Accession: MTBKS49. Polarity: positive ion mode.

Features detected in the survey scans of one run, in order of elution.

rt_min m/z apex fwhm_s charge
6.13 149.934 7.7e1 49 -
6.13 114.959 4.7e1 13 -
6.16 600.267 4.5e1 5 -
6.16 137.966 8.1e1 117 -
6.16 663.271 7.3e1 23 -
6.18 690.301 1.1e2 5 -
6.22 178.993 5.5e1 26 -
6.22 748.318 9.6e1 5 1
6.22 403.618 7.6e1 6 -
6.22 559.285 4.4e1 3 -
6.23 140.953 1.1e2 114 -
6.23 545.264 7.7e1 7 -
6.23 207.064 7.2e1 6 -
6.23 772.300 4.6e1 5 -
6.23 142.989 4.5e1 6 -
6.23 404.615 4.2e1 3 -
6.23 404.114 4.1e1 3 -
6.25 630.285 6.5e1 3 -
6.26 599.131 1.3e2 7 -
6.26 140.992 9.9e1 15 -
6.27 718.297 5.9e1 3 -
6.27 618.294 4.3e1 5 1
6.27 617.299 7.8e1 4 -
6.28 677.283 1.8e2 3 -
6.28 679.290 1.0e2 8 -
6.29 538.223 4.6e1 3 -
6.31 712.292 1.0e2 6 -
6.31 163.114 4.2e1 4 -
6.32 525.196 1.4e2 3 -
6.32 373.609 1.0e2 4 -
6.32 179.108 7.2e1 3 -
6.32 191.143 6.3e1 4 -
6.32 408.997 5.9e1 4 -
6.32 161.096 5.5e1 3 -
6.32 231.974 5.5e1 3 -
6.32 374.606 5.0e1 4 2
6.32 704.291 4.4e1 2 1
6.33 688.293 1.7e2 4 1
6.33 712.283 1.2e2 4 -
6.33 177.055 1.0e2 9 1
6.33 498.266 7.2e1 4 -
6.33 187.052 6.2e1 4 -
6.33 737.312 5.4e1 5 -
6.34 660.301 8.9e1 3 -
6.35 677.287 1.2e2 3 -
6.35 554.215 8.2e1 3 -
6.35 725.272 6.6e1 3 -
6.35 649.288 6.1e1 3 -
6.35 146.067 5.6e1 7 -
6.36 269.136 7.0e1 6 -
6.37 186.978 7.8e1 4 -
6.37 140.997 6.7e1 5 -
6.39 735.293 9.6e1 8 2
6.40 601.152 1.4e2 5 1
6.40 211.170 5.9e1 4 -
6.40 737.308 5.4e1 7 -
6.42 140.993 1.0e2 11 -
6.44 186.976 8.9e1 11 -
6.46 750.330 1.7e2 3 1
6.47 147.937 8.3e1 11 -
6.47 544.263 4.2e1 6 -
6.49 117.961 1.9e2 379 1
6.50 191.143 4.1e1 2 -
6.55 736.304 5.3e1 4 -
6.56 399.036 5.0e1 4 -
6.61 649.287 4.2e1 5 -
6.62 829.320 6.6e1 5 -
6.62 219.174 6.5e1 2 -
6.62 522.227 4.4e1 3 -
6.63 663.271 2.0e2 3 1
6.63 142.991 5.2e1 15 -
6.64 147.933 7.2e1 5 -
6.65 177.056 5.3e1 21 -
6.65 648.262 4.5e1 5 -
6.66 647.282 1.2e2 5 -
6.66 297.084 4.8e1 28 -
6.67 139.988 7.6e1 49 -
6.67 141.959 6.7e1 49 -
6.67 181.124 4.3e1 2 -
6.68 206.069 8.2e1 4 -
6.68 644.305 7.7e1 4 -
6.71 186.980 8.0e1 10 -
6.71 113.965 7.0e1 123 -
6.73 147.937 8.5e1 5 -
6.73 125.966 8.1e1 75 -
6.73 114.959 5.2e1 40 -
6.73 116.963 4.3e1 6 -
6.74 141.958 5.9e1 21 -
6.74 634.212 4.8e1 5 -
6.76 498.261 1.7e2 4 1
6.76 186.976 8.7e1 10 -
6.76 140.996 8.5e1 5 -
6.77 177.054 7.2e1 10 -
6.77 365.611 5.2e1 3 -
6.77 149.025 4.4e1 55 -
6.79 736.312 6.1e1 11 -
6.81 541.157 5.3e1 4 1
6.82 184.987 1.6e2 537 -
6.82 112.016 1.2e2 3 -
6.82 219.176 6.0e1 3 -
